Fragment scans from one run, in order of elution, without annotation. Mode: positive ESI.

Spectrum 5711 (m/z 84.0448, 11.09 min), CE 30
```text
84.045, int 100;
55.055, int 35;
56.050, int 21
```

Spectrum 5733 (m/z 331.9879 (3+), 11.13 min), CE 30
```text
140.144, int 100;
715.674, int 21;
603.548, int 20;
371.851, int 15;
427.908, int 15;
98.985, int 9;
716.693, int 9;
141.147, int 8;
428.413, int 8;
604.563, int 7;
299.276, int 5;
117.074, int 5;
742.691, int 5;
372.353, int 4
```

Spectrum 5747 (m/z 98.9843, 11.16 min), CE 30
```text
98.985, int 100;
71.050, int 1;
83.086, int 1;
70.066, int 1;
55.055, int 1;
81.071, int 1;
58.066, int 1
```

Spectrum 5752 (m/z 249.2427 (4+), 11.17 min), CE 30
```text
140.144, int 100;
204.137, int 44;
464.419, int 28;
161.096, int 26;
358.343, int 20;
358.845, int 12;
302.280, int 11;
577.544, int 10;
71.765, int 10;
135.080, int 8;
576.545, int 8;
145.967, int 8;
603.547, int 8;
465.416, int 8
```

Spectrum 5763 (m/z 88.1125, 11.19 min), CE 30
```text
70.066, int 100;
72.999, int 8;
56.050, int 5
```

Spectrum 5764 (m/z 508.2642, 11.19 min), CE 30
```text
194.082, int 100;
59.050, int 19;
117.092, int 13;
195.083, int 5;
88.076, int 5;
193.144, int 4
```

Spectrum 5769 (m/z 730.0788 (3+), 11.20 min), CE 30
```text
213.159, int 100;
185.165, int 86;
169.133, int 60;
529.285, int 47;
834.440, int 32;
1139.605, int 24;
1025.517, int 22;
1138.584, int 22;
197.128, int 19;
833.937, int 19;
316.164, int 18;
1335.645, int 18;
534.790, int 17;
186.167, int 17
```

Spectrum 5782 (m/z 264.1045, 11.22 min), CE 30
```text
58.066, int 100;
177.127, int 95;
219.175, int 89;
137.096, int 57;
161.134, int 57;
95.086, int 54;
107.086, int 51;
69.924, int 50;
101.060, int 47;
79.054, int 44;
142.105, int 44;
246.150, int 43;
72.882, int 39
```

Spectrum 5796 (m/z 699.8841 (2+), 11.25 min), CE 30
```text
169.133, int 100;
312.155, int 46;
219.135, int 23;
197.128, int 23;
132.102, int 10;
130.066, int 10;
425.241, int 10;
129.102, int 9;
970.493, int 9;
159.091, int 8;
183.150, int 8;
173.129, int 7;
216.133, int 6;
1202.638, int 6
```

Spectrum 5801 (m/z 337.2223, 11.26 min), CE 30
```text
320.196, int 100;
321.198, int 8;
308.901, int 6;
258.863, int 5;
58.066, int 4
```

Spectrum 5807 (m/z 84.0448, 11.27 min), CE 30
```text
84.045, int 100;
55.055, int 31;
56.050, int 22;
71.952, int 2
```

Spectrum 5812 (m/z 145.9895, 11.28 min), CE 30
```text
71.474, int 100;
102.082, int 49;
84.961, int 47;
113.011, int 46
```

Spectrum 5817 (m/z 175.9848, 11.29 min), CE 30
```text
88.022, int 100;
130.033, int 87;
114.957, int 34;
117.980, int 23;
115.964, int 19;
116.972, int 17;
84.960, int 12;
132.967, int 10;
113.964, int 10;
161.969, int 8;
72.938, int 7;
131.036, int 6;
143.959, int 6;
142.961, int 5
```

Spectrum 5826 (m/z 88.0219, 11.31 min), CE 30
```text
70.066, int 100;
72.999, int 11;
69.071, int 6
```

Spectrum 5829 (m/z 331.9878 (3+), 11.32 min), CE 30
```text
140.144, int 100;
715.673, int 22;
603.549, int 18;
427.908, int 14;
371.851, int 10;
98.985, int 9;
716.690, int 9;
428.411, int 8;
141.147, int 7;
604.562, int 6;
299.276, int 5;
372.349, int 5;
742.688, int 5;
117.074, int 4
```

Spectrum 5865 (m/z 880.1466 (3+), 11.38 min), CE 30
```text
415.185, int 100;
286.137, int 84;
215.103, int 65;
268.127, int 62;
197.091, int 62;
302.135, int 57;
201.087, int 50;
514.252, int 33;
243.134, int 32;
293.113, int 25;
2359.319, int 25;
228.135, int 24;
1006.566, int 23;
919.119, int 22
```

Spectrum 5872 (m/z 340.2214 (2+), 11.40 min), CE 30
```text
158.117, int 100;
116.071, int 18;
113.060, int 12;
98.097, int 11;
176.129, int 10;
125.097, int 9;
59.050, int 8;
142.122, int 6;
159.122, int 6;
193.121, int 6;
99.081, int 5;
57.034, int 5;
72.082, int 5;
124.112, int 4
```

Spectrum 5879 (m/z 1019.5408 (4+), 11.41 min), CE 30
```text
416.212, int 100;
1083.256, int 65;
1260.669, int 65;
1050.216, int 63;
1083.564, int 54;
1083.892, int 53;
1116.607, int 51;
1154.917, int 51;
988.518, int 49;
1077.566, int 42;
1261.008, int 41;
1116.926, int 40;
1154.267, int 40;
955.836, int 38
```

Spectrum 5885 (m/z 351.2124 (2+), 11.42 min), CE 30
```text
544.312, int 100;
158.117, int 87;
116.071, int 38;
545.312, int 22;
98.097, int 20;
70.088, int 20;
351.213, int 18;
72.081, int 16;
87.044, int 12;
113.060, int 12;
334.209, int 10;
88.076, int 9;
239.090, int 9;
97.065, int 8
```

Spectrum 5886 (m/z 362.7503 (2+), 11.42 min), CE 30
```text
158.117, int 100;
116.071, int 15;
113.059, int 14;
98.097, int 13;
99.081, int 13;
123.080, int 11;
304.203, int 10;
125.097, int 10;
88.076, int 10;
202.125, int 9;
136.062, int 9;
58.066, int 9;
251.046, int 7;
297.371, int 7
```

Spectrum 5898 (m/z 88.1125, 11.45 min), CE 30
```text
70.066, int 100;
72.999, int 10;
56.050, int 4
```

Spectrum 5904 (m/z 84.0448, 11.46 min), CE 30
```text
84.045, int 100;
55.055, int 35;
56.050, int 21;
71.952, int 2
```

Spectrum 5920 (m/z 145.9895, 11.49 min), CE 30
```text
71.132, int 100;
67.153, int 48;
53.833, int 45;
66.476, int 43;
67.845, int 43;
87.485, int 41
```

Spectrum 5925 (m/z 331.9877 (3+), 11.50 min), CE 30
```text
140.144, int 100;
715.674, int 21;
603.550, int 19;
427.909, int 14;
98.985, int 12;
371.851, int 11;
141.147, int 10;
716.679, int 9;
428.410, int 8;
604.561, int 7;
372.348, int 6;
69.757, int 6;
299.275, int 6;
741.691, int 5
```

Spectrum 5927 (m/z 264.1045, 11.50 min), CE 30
```text
175.112, int 100;
177.129, int 99;
95.086, int 99;
81.071, int 55;
58.066, int 53;
59.050, int 52;
217.952, int 51;
157.080, int 48;
84.961, int 46
```

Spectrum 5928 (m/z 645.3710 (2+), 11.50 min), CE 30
```text
229.154, int 100;
1033.580, int 41;
1034.594, int 21;
1061.588, int 21;
948.517, int 16;
186.088, int 14;
920.497, int 13;
114.055, int 10;
230.157, int 10;
299.134, int 9;
1062.607, int 9;
801.447, int 8;
465.749, int 7;
763.460, int 7
```

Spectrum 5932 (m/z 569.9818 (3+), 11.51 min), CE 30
```text
647.348, int 100;
175.119, int 54;
648.352, int 32;
705.414, int 31;
798.448, int 30;
342.202, int 30;
186.088, int 29;
437.214, int 27;
120.081, int 26;
797.954, int 23;
550.297, int 20;
243.134, int 19;
183.150, int 18;
801.434, int 15
```

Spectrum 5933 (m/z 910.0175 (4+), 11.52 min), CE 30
```text
358.125, int 100;
780.445, int 41;
780.196, int 35;
920.892, int 34;
471.212, int 32;
1039.933, int 30;
295.127, int 29;
808.474, int 27;
804.217, int 27;
804.715, int 26;
808.714, int 24;
808.212, int 24;
1002.911, int 23;
921.555, int 22
```

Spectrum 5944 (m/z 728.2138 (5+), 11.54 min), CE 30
```text
295.132, int 100;
358.124, int 90;
761.882, int 77;
751.948, int 63;
940.851, int 59;
2926.008, int 50;
1386.203, int 47;
773.951, int 45;
349.428, int 37;
420.933, int 35
```

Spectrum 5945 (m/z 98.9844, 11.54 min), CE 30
```text
98.985, int 100;
83.086, int 2;
71.050, int 1;
55.055, int 1;
81.070, int 1;
70.066, int 1;
71.900, int 1;
58.066, int 1;
68.954, int 1
```

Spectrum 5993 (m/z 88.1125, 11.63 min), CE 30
```text
70.066, int 100;
72.999, int 10
```

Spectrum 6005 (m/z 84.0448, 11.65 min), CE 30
```text
84.045, int 100;
55.055, int 32;
56.050, int 19;
71.952, int 2
```

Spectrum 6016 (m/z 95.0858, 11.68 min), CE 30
```text
95.086, int 100;
67.055, int 59;
55.055, int 17;
59.926, int 9;
92.949, int 8
```

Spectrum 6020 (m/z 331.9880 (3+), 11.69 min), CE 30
```text
140.144, int 100;
715.672, int 21;
603.550, int 19;
427.916, int 12;
371.850, int 11;
98.985, int 10;
141.147, int 9;
716.694, int 9;
428.413, int 8;
742.689, int 6;
604.561, int 6;
69.759, int 6;
299.276, int 6;
372.349, int 5
```

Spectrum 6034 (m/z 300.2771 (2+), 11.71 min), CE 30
```text
58.066, int 100;
140.144, int 64;
460.411, int 59;
300.276, int 25;
263.734, int 21;
461.415, int 20;
486.426, int 16;
272.857, int 10;
348.284, int 8;
487.432, int 6;
254.846, int 6;
264.235, int 6;
321.274, int 6;
347.289, int 5
```

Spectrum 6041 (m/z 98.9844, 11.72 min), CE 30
```text
98.985, int 100;
71.050, int 1;
55.055, int 1;
80.974, int 1;
58.066, int 1;
83.086, int 1;
56.943, int 1
```

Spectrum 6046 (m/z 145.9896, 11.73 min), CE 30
```text
71.087, int 100;
95.268, int 40;
69.455, int 39;
55.259, int 39;
57.822, int 39;
54.165, int 36;
101.003, int 36;
51.726, int 36
```

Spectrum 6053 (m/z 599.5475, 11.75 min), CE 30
```text
599.545, int 100;
140.144, int 24;
460.408, int 13;
487.422, int 9;
58.066, int 8;
486.434, int 4;
348.291, int 2;
461.423, int 2;
488.434, int 2;
374.305, int 1
```

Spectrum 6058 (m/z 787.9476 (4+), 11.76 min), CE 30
```text
975.208, int 100;
727.917, int 90;
974.870, int 81;
975.525, int 77;
728.415, int 66;
898.848, int 53;
671.385, int 49;
898.512, int 47;
855.826, int 45;
856.162, int 41;
975.866, int 38;
855.495, int 37;
937.188, int 35;
898.180, int 35
```

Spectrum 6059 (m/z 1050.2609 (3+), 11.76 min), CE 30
```text
1050.251, int 100;
727.915, int 75;
728.422, int 45;
728.923, int 40;
1012.895, int 35;
1694.917, int 33;
631.378, int 30;
1013.570, int 30;
898.174, int 29;
898.849, int 28;
1013.236, int 25;
898.514, int 23;
1012.559, int 22;
936.867, int 21
```

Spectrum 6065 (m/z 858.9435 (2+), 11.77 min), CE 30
```text
1017.587, int 100;
229.119, int 97;
300.157, int 87;
201.123, int 74;
1018.577, int 58;
1318.677, int 49;
1203.628, int 44;
1204.653, int 23;
1319.683, int 23;
286.138, int 17;
143.117, int 17;
807.428, int 15;
243.134, int 12;
1417.715, int 11
```

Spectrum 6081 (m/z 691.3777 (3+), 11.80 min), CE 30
```text
246.077, int 100;
263.102, int 90;
280.129, int 68;
414.231, int 66;
166.086, int 59;
200.069, int 55;
230.148, int 55;
221.093, int 53;
396.224, int 53;
513.300, int 52;
228.135, int 49;
325.188, int 48;
828.461, int 44;
593.328, int 38
```

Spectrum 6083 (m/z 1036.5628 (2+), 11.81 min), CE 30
```text
414.238, int 100;
396.224, int 74;
230.151, int 62;
325.186, int 53;
513.300, int 43;
280.128, int 42;
715.387, int 39;
852.460, int 38;
228.134, int 37;
299.174, int 37;
415.239, int 29;
616.307, int 27;
263.102, int 26;
602.339, int 23
```

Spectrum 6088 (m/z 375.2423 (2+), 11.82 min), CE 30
```text
83.050, int 100;
375.247, int 76;
158.117, int 75;
116.108, int 18;
127.076, int 11;
98.097, int 8;
113.060, int 8;
115.075, int 8;
291.171, int 7;
58.066, int 6;
159.121, int 6;
69.981, int 6;
57.071, int 6;
140.144, int 5
```

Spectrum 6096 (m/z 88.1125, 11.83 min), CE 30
```text
70.066, int 100;
72.999, int 11;
56.050, int 4
```

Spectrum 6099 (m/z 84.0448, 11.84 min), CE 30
```text
84.045, int 100;
55.055, int 28;
56.050, int 21
```

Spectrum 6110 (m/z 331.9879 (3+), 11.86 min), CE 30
```text
140.144, int 100;
715.674, int 19;
603.549, int 17;
427.909, int 12;
98.985, int 11;
371.851, int 10;
141.147, int 9;
69.758, int 7;
716.692, int 7;
604.563, int 7;
428.412, int 6;
372.348, int 5;
464.418, int 5;
742.686, int 5
```

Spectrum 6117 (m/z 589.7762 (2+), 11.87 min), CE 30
```text
159.091, int 100;
86.097, int 61;
542.234, int 32;
136.076, int 32;
216.115, int 22;
244.108, int 21;
349.149, int 18;
114.055, int 17;
298.141, int 15;
229.118, int 14;
358.150, int 14;
329.160, int 14;
132.102, int 13;
87.056, int 13
```

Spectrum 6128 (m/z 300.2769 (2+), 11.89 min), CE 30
```text
58.066, int 100;
140.144, int 69;
460.410, int 54;
300.280, int 30;
263.733, int 22;
486.424, int 21;
272.856, int 19;
461.415, int 15;
254.846, int 10;
264.235, int 10;
487.432, int 9;
321.274, int 8;
57.071, int 7;
348.291, int 7
```

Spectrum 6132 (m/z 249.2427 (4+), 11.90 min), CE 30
```text
140.144, int 100;
204.137, int 53;
161.097, int 33;
358.343, int 21;
464.418, int 19;
109.101, int 18;
576.545, int 14;
176.118, int 13;
193.121, int 10;
81.071, int 10;
145.967, int 10;
72.848, int 9;
358.845, int 9;
235.962, int 9
```

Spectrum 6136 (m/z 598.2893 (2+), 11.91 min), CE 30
```text
159.092, int 100;
86.097, int 63;
136.076, int 30;
244.108, int 26;
114.055, int 25;
542.245, int 24;
728.850, int 22;
301.132, int 22;
132.082, int 21;
105.003, int 20;
958.701, int 19;
103.893, int 19;
421.425, int 18;
453.562, int 18
```

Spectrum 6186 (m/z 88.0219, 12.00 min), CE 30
```text
70.066, int 100;
72.999, int 9;
69.071, int 6;
56.050, int 4
```

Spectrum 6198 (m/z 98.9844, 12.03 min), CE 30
```text
98.985, int 100;
70.066, int 1;
71.050, int 1;
55.055, int 1;
81.071, int 1;
83.086, int 1;
58.066, int 1;
53.039, int 1
```

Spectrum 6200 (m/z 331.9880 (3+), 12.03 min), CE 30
```text
140.144, int 100;
715.673, int 20;
603.549, int 16;
371.851, int 15;
98.984, int 13;
427.916, int 11;
716.695, int 9;
604.561, int 7;
428.411, int 7;
141.147, int 7;
117.074, int 6;
372.348, int 6;
299.273, int 5;
464.418, int 5
```

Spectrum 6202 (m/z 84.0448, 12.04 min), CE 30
```text
84.045, int 100;
55.055, int 35;
56.050, int 19;
71.952, int 2;
53.039, int 2
```

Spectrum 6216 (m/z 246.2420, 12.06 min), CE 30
```text
246.242, int 100;
58.066, int 2;
228.233, int 2;
115.075, int 2;
106.086, int 2;
88.076, int 1;
57.071, int 1;
97.065, int 1;
95.086, int 1;
116.053, int 1;
109.065, int 1;
193.124, int 1;
69.071, int 1;
169.842, int 1
```

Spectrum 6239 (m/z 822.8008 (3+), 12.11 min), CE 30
```text
243.099, int 100;
703.726, int 48;
704.063, int 46;
342.165, int 44;
217.155, int 38;
1069.095, int 34;
185.164, int 33;
1069.593, int 31;
1070.091, int 29;
704.400, int 25;
1013.049, int 24;
876.499, int 22;
1012.559, int 21;
471.212, int 21
```

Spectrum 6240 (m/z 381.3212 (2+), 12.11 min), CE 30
```text
140.144, int 100;
58.066, int 96;
71.086, int 41;
57.071, int 30;
117.074, int 25;
85.102, int 23;
75.027, int 15;
590.474, int 14;
93.037, int 12;
478.345, int 12;
604.490, int 12;
77.006, int 10;
83.086, int 10;
354.837, int 10
```

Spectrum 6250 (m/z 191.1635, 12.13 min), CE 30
```text
59.050, int 100;
57.071, int 21;
148.113, int 16;
145.967, int 13;
128.951, int 9;
119.049, int 7;
113.964, int 7;
127.957, int 7;
145.101, int 6;
163.977, int 6;
100.113, int 5
```

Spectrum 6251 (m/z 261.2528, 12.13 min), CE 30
```text
57.071, int 100;
242.191, int 98;
163.149, int 91;
179.118, int 84;
181.158, int 79;
95.086, int 71;
207.138, int 68;
69.071, int 66;
93.071, int 64;
83.086, int 62;
113.060, int 61;
198.185, int 60;
119.085, int 55;
131.085, int 55
```

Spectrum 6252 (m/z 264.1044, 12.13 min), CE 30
```text
121.101, int 100;
177.127, int 94;
81.071, int 88;
240.941, int 71;
109.101, int 69;
57.071, int 57;
58.066, int 57;
246.223, int 56;
97.065, int 54;
72.879, int 52;
232.925, int 52;
179.815, int 51;
168.870, int 51;
50.973, int 49
```

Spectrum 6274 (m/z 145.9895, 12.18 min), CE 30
```text
70.558, int 100;
97.735, int 48;
131.710, int 45;
100.084, int 43;
110.786, int 38;
76.753, int 38;
50.777, int 37;
61.850, int 37;
55.743, int 34
```

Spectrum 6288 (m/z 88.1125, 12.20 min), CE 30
```text
70.066, int 100;
72.999, int 10;
56.050, int 4
```

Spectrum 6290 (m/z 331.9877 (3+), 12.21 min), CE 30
```text
140.144, int 100;
715.675, int 20;
603.551, int 17;
427.916, int 14;
98.984, int 11;
371.851, int 11;
716.696, int 9;
428.412, int 9;
141.147, int 8;
604.563, int 8;
299.276, int 7;
117.074, int 7;
741.689, int 5;
372.348, int 5
```

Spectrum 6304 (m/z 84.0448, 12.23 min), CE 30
```text
84.045, int 100;
55.055, int 32;
56.050, int 23;
70.887, int 3;
71.952, int 2
```

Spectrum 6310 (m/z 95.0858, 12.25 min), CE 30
```text
95.086, int 100;
67.055, int 49;
55.055, int 15;
65.039, int 10
```

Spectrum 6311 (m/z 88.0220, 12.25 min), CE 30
```text
70.066, int 100;
72.999, int 11;
69.071, int 5
```

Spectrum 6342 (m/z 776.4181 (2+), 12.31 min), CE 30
```text
1033.597, int 100;
183.150, int 92;
211.143, int 92;
120.081, int 66;
1061.608, int 62;
565.824, int 55;
1034.607, int 53;
622.366, int 50;
281.114, int 48;
491.248, int 36;
186.088, int 33;
1062.583, int 31;
920.520, int 27;
299.134, int 27
```

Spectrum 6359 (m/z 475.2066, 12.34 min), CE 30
```text
206.082, int 100;
194.082, int 69;
59.050, int 24;
148.039, int 14;
207.084, int 7;
136.040, int 5;
117.092, int 5
```

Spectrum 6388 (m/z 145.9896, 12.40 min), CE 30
```text
70.227, int 100;
102.082, int 45;
84.169, int 25;
94.637, int 25;
121.610, int 24;
102.583, int 24;
116.825, int 24;
71.122, int 24;
106.338, int 23;
53.325, int 23;
95.455, int 23;
50.065, int 21
```

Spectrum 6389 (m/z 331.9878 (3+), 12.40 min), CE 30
```text
140.144, int 100;
603.550, int 22;
715.673, int 18;
98.984, int 16;
427.916, int 14;
141.147, int 11;
371.850, int 10;
299.276, int 10;
428.413, int 9;
716.688, int 8;
117.074, int 7;
372.348, int 6;
742.686, int 5;
604.547, int 5
```

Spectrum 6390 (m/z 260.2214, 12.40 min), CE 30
```text
260.219, int 100;
116.071, int 58;
95.086, int 46;
242.195, int 41;
109.101, int 39;
161.132, int 38;
57.071, int 38;
97.065, int 35;
172.111, int 31;
179.079, int 31;
132.082, int 28;
123.080, int 28;
111.081, int 28;
108.025, int 28
```

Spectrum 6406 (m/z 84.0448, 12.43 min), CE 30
```text
84.045, int 100;
55.055, int 34;
56.050, int 21;
71.952, int 2
```

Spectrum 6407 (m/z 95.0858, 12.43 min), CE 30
```text
67.055, int 100;
95.086, int 100;
55.055, int 20;
85.928, int 12
```

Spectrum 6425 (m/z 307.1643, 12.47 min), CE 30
```text
235.132, int 100;
236.137, int 7
```

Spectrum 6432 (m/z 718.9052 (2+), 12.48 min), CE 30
```text
183.149, int 100;
1033.582, int 77;
211.145, int 67;
1061.586, int 50;
565.826, int 40;
1034.591, int 39;
186.088, int 38;
376.221, int 30;
1062.606, int 28;
948.512, int 27;
622.372, int 23;
279.170, int 21;
509.290, int 20;
188.102, int 19
```

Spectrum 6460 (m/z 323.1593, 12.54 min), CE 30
```text
235.132, int 100;
236.137, int 7;
175.112, int 4
```

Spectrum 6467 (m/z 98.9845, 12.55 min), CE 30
```text
98.985, int 100;
71.050, int 2;
83.086, int 1;
80.975, int 1;
55.055, int 1;
58.029, int 1;
53.073, int 1
```

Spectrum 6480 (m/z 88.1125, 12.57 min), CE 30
```text
70.066, int 100;
72.999, int 10;
60.082, int 4
```

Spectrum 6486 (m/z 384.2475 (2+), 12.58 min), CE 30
```text
89.060, int 100;
282.243, int 94;
59.050, int 72;
158.117, int 55;
246.168, int 36;
142.122, int 29;
58.066, int 25;
335.021, int 25;
75.027, int 23;
125.097, int 19;
353.031, int 17;
57.035, int 15;
123.117, int 15;
334.580, int 15
```

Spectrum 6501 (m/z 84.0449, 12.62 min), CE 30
```text
84.045, int 100;
55.055, int 30;
56.050, int 23;
71.953, int 2;
53.039, int 1
```

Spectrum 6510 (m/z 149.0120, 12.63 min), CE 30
```text
84.961, int 100;
121.029, int 18
```

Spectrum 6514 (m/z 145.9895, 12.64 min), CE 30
```text
70.091, int 100;
84.961, int 27;
113.964, int 24;
67.990, int 22;
129.873, int 21
```

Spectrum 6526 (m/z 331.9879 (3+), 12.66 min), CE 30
```text
140.144, int 100;
98.985, int 19;
715.674, int 17;
603.551, int 17;
427.909, int 13;
716.690, int 11;
141.147, int 10;
299.276, int 8;
371.849, int 8;
604.550, int 7;
69.841, int 7;
428.411, int 6;
372.348, int 5;
741.689, int 5
```

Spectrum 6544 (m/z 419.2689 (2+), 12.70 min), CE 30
```text
83.050, int 100;
158.117, int 76;
71.086, int 25;
149.023, int 20;
85.102, int 14;
116.071, int 12;
416.264, int 9;
89.060, int 8;
59.050, int 8;
127.076, int 8;
98.097, int 8;
159.121, int 5;
115.075, int 5;
113.060, int 5
```

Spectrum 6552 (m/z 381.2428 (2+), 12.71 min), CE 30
```text
83.050, int 100;
158.117, int 61;
116.108, int 17;
98.097, int 8;
127.076, int 8;
72.082, int 5;
115.075, int 5;
159.122, int 5;
71.086, int 4;
113.060, int 4;
84.054, int 4
```

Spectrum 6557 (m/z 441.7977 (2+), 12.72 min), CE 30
```text
158.117, int 100;
83.050, int 50;
116.108, int 21;
62.990, int 16;
98.097, int 12;
371.328, int 10;
72.081, int 9;
95.016, int 9;
175.114, int 8;
398.254, int 8;
113.060, int 8;
111.011, int 7;
117.074, int 7;
127.075, int 7
```

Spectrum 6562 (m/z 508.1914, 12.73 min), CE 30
```text
239.065, int 100;
194.082, int 75;
376.263, int 46;
59.050, int 37;
163.014, int 10;
377.262, int 10;
181.024, int 7;
136.040, int 7;
57.035, int 6;
137.034, int 5;
195.086, int 4;
240.067, int 4;
117.092, int 4
```

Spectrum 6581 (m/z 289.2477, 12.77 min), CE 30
```text
226.180, int 100;
119.085, int 20;
135.080, int 8;
227.183, int 7;
163.149, int 6;
120.089, int 5;
232.101, int 5;
180.175, int 4;
241.140, int 4
```

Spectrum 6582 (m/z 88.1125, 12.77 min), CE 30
```text
70.066, int 100;
72.999, int 11;
56.050, int 5;
60.082, int 4
```

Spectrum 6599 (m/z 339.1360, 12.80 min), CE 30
```text
298.111, int 100;
316.121, int 67;
330.137, int 13;
299.111, int 9;
317.122, int 6;
123.082, int 4;
71.086, int 4
```

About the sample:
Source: Homo sapiens
MS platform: Agilent 6545 QTOF
Sample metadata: strain: MDA-MB-231; extract: 80% methanol; genotype: control (empty vector); material: breast cancer cells; chromatography: Reversed phase; Agilent InfityLab Poroshell 120 SB-C18 (100 x 2.1mm, 2.7um)
Dataset: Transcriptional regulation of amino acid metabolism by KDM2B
